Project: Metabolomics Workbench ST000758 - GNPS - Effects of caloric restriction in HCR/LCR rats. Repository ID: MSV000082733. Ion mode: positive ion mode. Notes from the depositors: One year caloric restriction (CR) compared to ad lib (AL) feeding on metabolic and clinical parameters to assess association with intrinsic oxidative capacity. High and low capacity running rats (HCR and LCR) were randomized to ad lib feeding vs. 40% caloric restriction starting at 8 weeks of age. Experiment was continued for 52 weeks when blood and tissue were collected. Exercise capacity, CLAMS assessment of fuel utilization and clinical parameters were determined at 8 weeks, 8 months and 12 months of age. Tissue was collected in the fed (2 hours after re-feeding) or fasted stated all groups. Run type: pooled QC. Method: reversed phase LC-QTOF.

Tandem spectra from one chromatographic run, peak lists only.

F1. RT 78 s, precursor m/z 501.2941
intense | 501.2969
moderate | 59.0635
faint | 59.0852, 133.0659, 284.1736, 466.3610, 470.7383, 471.2253, 484.3410, 484.3643

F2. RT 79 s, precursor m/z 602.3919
intense | 544.3376
faint | 104.1071, 184.0731, 486.2777, 526.3292, 542.3146, 602.3903

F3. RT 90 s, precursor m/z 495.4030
intense | 184.0732, 477.3906, 495.3979
moderate | 145.0911, 413.3591, 417.3386, 441.3698, 454.1585, 454.1924, 478.3706
faint | 59.0650, 256.9660, 267.1626, 285.1765, 339.2696, 435.2548, 459.3762

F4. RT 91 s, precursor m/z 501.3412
intense | 442.2726
moderate | 313.2693, 465.3655
faint | 86.0973, 104.1059, 130.0108, 184.0698, 318.2701, 398.2554, 440.2556, 458.2365, 483.3457

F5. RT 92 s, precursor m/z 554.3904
intense | 496.3391
moderate | 184.0725
faint | 104.1071, 478.3284, 554.3907

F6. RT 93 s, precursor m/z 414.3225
intense | 271.1530, 397.2979
moderate | 121.0622, 165.0876
faint | 71.0841, 85.1020, 88.1151, 89.0633, 119.0868, 133.0879, 135.0860, 139.0736, 147.0807, 163.1079, 165.1040, 177.1055, 209.1227, 227.1251, 247.2094, 291.2342, 335.2579, 361.3152, 397.1971, 397.3271

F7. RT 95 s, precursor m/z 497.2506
intense | 184.0736, 479.3328
moderate | 104.1083, 185.0765
faint | 60.0838, 86.0981, 87.1009, 105.1112, 125.0002, 166.0621, 258.1096, 313.2733, 314.2774, 420.2588

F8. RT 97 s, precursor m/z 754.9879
intense | 496.3381, 518.3198, 754.9881
moderate | 459.2419
faint | 104.1079, 184.0734, 330.0370, 386.0529, 462.2812, 478.3239, 497.3353, 507.3240, 510.3555, 519.3254

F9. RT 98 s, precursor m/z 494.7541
intense | 184.0718, 229.0006, 435.1687
moderate | 104.1067, 183.0411, 379.1028, 431.1862, 435.1830, 449.1825, 476.3209, 477.2122, 478.3313
faint | 86.0941, 124.9986, 147.0142, 165.0301, 230.0012, 271.0474, 313.2771, 417.1607, 417.3481, 419.2432, 432.1841, 441.3609, 449.2109, 459.3453, 459.3650, 472.7621, 476.3732, 477.3333, 477.3579, 478.2372, 479.3304

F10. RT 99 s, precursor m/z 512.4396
intense | 327.2012
moderate | 133.0857, 495.3879
faint | 89.0604, 177.1115, 221.1378, 239.1492, 283.1747

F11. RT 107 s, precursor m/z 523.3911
intense | 184.0730, 505.3471
moderate | 104.1073, 185.0756
faint | 86.0970, 105.1102, 124.9996, 258.1090, 340.2914, 446.2729, 521.6835

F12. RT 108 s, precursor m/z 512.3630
intense | 512.3616
moderate | 184.0726, 185.0767, 327.2009, 495.3968
faint | 71.0832, 89.0601, 104.1076, 119.0850, 133.0858, 161.1296, 177.1128, 186.0775, 197.1527, 239.1521, 257.2486, 258.1102, 283.1739, 301.2813, 317.2463, 335.2553, 393.3676, 423.3616, 431.3839, 431.4023, 441.3764, 459.3764, 459.3941, 477.3942, 477.4125, 494.3559, 495.1474, 502.3385, 510.7288
